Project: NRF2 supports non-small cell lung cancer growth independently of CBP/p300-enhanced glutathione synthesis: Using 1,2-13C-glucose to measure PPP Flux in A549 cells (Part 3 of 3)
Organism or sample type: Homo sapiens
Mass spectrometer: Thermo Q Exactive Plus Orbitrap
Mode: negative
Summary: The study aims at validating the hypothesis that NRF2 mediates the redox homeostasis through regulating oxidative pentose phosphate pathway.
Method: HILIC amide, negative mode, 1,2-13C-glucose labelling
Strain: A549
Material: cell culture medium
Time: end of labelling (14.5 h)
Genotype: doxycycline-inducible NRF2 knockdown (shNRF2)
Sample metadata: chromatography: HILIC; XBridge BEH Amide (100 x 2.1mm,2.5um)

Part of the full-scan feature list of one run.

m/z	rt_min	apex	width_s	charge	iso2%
154.938	7.35	1.5e5	3	-	-
227.092	7.35	8.1e4	16	-	-
364.562	7.36	8.1e4	7	-	-
125.899	7.36	2.0e5	4	-	-
76.969	7.36	1.8e5	3	-	-
172.950	7.36	1.4e5	7	-	-
155.063	7.37	1.4e5	5	-	-
194.896	7.37	8.8e4	6	-	-
116.968	7.37	2.0e5	5	-	-
116.924	7.37	1.6e5	7	-	-
173.030	7.37	1.2e5	5	-	-
369.097	7.37	1.0e5	3	-	-
194.993	7.37	8.0e4	5	-	-
169.877	7.38	1.1e5	4	-	-
172.964	7.38	1.1e5	1	-	-
377.731	7.40	1.2e5	1	-	-
142.019	7.41	3.1e5	10	-	-
282.796	7.41	1.2e5	4	-	-
76.969	7.42	1.8e5	2	-	-
194.896	7.42	8.4e4	2	-	-
172.949	7.43	1.3e5	6	-	-
154.938	7.43	1.5e5	5	-	-
136.990	7.43	7.1e5	114	-	-
330.947	7.44	9.1e4	45	-	-
243.000	7.44	8.7e4	2	-	-
311.296	7.44	8.4e4	24	-	-
172.964	7.44	1.5e5	29	-	-
125.899	7.45	1.8e5	4	-	-
194.914	7.45	9.3e4	5	-	-
116.968	7.45	1.9e5	4	-	-
116.931	7.46	3.4e5	11	-	-
155.063	7.46	1.4e5	4	-	-
383.317	7.46	1.6e5	2	-	-
173.031	7.46	1.2e5	3	-	-
96.968	7.47	7.4e5	23	-	-
125.899	7.47	1.7e5	2	-	-
169.876	7.47	1.1e5	13	-	-
194.896	7.47	8.8e4	3	-	-
118.926	7.47	7.5e5	13	-	-
125.899	7.48	1.8e5	2	-	-
172.950	7.48	1.4e5	6	-	-
116.886	7.49	1.9e5	3	-	-
194.915	7.50	9.4e4	10	-	-
194.818	7.50	8.4e4	4	-	-
154.940	7.51	1.0e5	2	-	-
76.969	7.51	1.8e5	2	-	-
116.923	7.51	1.8e5	6	-	-
137.026	7.52	1.1e5	7	-	-
116.968	7.52	2.0e5	5	-	-
173.030	7.52	1.2e5	5	-	-
194.993	7.52	8.1e4	6	-	-
125.899	7.53	2.0e5	4	-	-
68.013	7.53	1.3e5	2	-	-
194.896	7.53	8.5e4	4	-	-
240.871	7.53	8.5e4	19	-	-
328.047	7.54	8.4e4	12	-	-
116.933	7.54	4.6e5	24	-	-
76.969	7.54	1.8e5	2	-	-
116.923	7.55	1.7e5	6	-	-
155.063	7.55	1.5e5	5	-	-
422.149	7.55	8.5e4	13	-	-
118.926	7.57	7.0e5	3	-	-
61.971	7.58	2.2e5	2	-	-
116.886	7.58	2.0e5	4	-	-
377.731	7.58	1.5e5	4	-	-
154.938	7.58	1.5e5	3	-	-
172.950	7.58	1.2e5	8	-	-
194.817	7.58	8.2e4	5	-	-
125.899	7.58	1.6e5	4	-	-
212.928	7.58	8.1e4	9	-	-
383.317	7.58	1.4e5	4	-	-
99.924	7.59	2.5e5	15	-	-
282.545	7.59	1.3e5	2	-	-
62.003	7.60	2.3e5	3	-	-
116.968	7.60	1.9e5	3	-	-
155.063	7.60	1.4e5	3	-	-
278.930	7.60	8.1e4	11	-	-
173.031	7.61	1.2e5	3	-	-
116.923	7.61	1.9e5	8	-	-
116.886	7.62	1.9e5	2	-	-
172.951	7.62	1.3e5	2	-	-
125.899	7.63	2.1e5	6	-	-
76.969	7.64	2.0e5	3	-	-
282.796	7.64	1.1e5	8	-	-
194.914	7.64	9.0e4	4	-	-
196.054	7.64	8.3e4	19	-	-
511.091	7.64	8.1e4	2	-	-
172.950	7.65	1.3e5	9	-	-
173.030	7.65	1.2e5	5	-	-
155.009	7.65	8.7e4	9	-	-
194.993	7.65	8.2e4	5	-	-
116.968	7.65	2.0e5	5	-	-
155.063	7.65	1.6e5	5	-	-
124.000	7.65	8.7e4	4	-	-
123.901	7.65	6.2e5	47	-	-
99.925	7.66	2.2e5	5	-	-
194.915	7.67	9.1e4	2	-	-
116.923	7.67	1.8e5	4	-	-
76.969	7.67	1.6e5	2	-	-
154.941	7.67	9.4e4	2	-	-
176.935	7.68	8.4e4	7	-	-
172.967	7.69	1.1e5	5	-	-
194.896	7.69	9.8e4	7	-	-
125.899	7.69	2.1e5	6	-	-
116.886	7.70	2.0e5	5	-	-
172.950	7.70	1.3e5	8	-	-
297.280	7.70	8.6e4	5	-	-
99.924	7.72	2.3e5	2	-	-
76.969	7.72	1.5e5	2	-	-
116.923	7.72	1.8e5	4	-	-
155.063	7.73	1.4e5	4	-	-
99.924	7.73	2.3e5	3	-	-
116.968	7.73	1.9e5	4	-	-
173.031	7.73	1.1e5	4	-	-
194.993	7.73	8.1e4	5	-	-
154.996	7.74	1.2e5	4	-	-
76.969	7.75	1.8e5	3	-	-
194.914	7.75	9.8e4	3	-	-
282.796	7.76	9.0e4	5	-	-
194.896	7.77	9.8e4	4	-	-
125.899	7.77	1.8e5	4	-	-
116.923	7.77	1.7e5	4	-	-
172.950	7.77	1.2e5	3	-	-
137.026	7.77	1.0e5	2	-	-
76.969	7.78	1.9e5	2	-	-
116.886	7.78	1.8e5	4	-	-
194.817	7.78	8.4e4	13	-	-
116.923	7.80	1.7e5	6	-	-
155.063	7.81	1.5e5	3	-	-
125.899	7.81	2.2e5	4	-	-
116.968	7.81	1.9e5	3	-	-
137.026	7.81	1.4e5	2	-	-
173.031	7.81	1.2e5	3	-	-
194.993	7.81	8.9e4	3	-	-
268.094	7.82	8.2e4	6	-	-
116.886	7.84	1.9e5	3	-	-
154.938	7.84	1.4e5	3	-	-
194.914	7.84	9.9e4	8	-	-
253.075	7.84	8.2e4	6	-	-
183.102	7.85	8.0e4	3	-	-
137.026	7.86	1.4e5	2	-	-
155.063	7.86	1.5e5	5	-	-
116.968	7.87	1.9e5	5	-	-
173.030	7.87	1.1e5	5	-	-
172.949	7.87	1.3e5	7	-	-
116.887	7.88	1.8e5	2	-	-
137.026	7.88	1.1e5	2	-	-
226.876	7.89	8.5e4	5	-	-
125.899	7.89	2.2e5	5	-	-
194.896	7.89	8.1e4	6	-	-
76.969	7.90	1.8e5	2	-	-
172.965	7.90	1.5e5	15	-	-
194.914	7.90	9.4e4	3	-	-
137.026	7.92	1.4e5	2	-	-
60.001	7.92	1.6e5	3	-	-
172.884	7.92	1.2e5	3	-	-
243.368	7.92	9.3e4	9	-	-
116.969	7.93	1.6e5	2	-	-
60.019	7.94	2.5e5	3	-	-
155.063	7.95	1.4e5	3	-	-
116.933	7.96	4.9e5	23	-	-
137.026	7.96	1.2e5	2	-	-
377.731	7.96	8.1e4	3	-	-
154.940	7.97	1.2e5	2	-	-
60.019	7.97	2.2e5	1	-	-
116.888	7.97	1.5e5	2	-	-
383.317	7.97	9.7e4	3	-	-
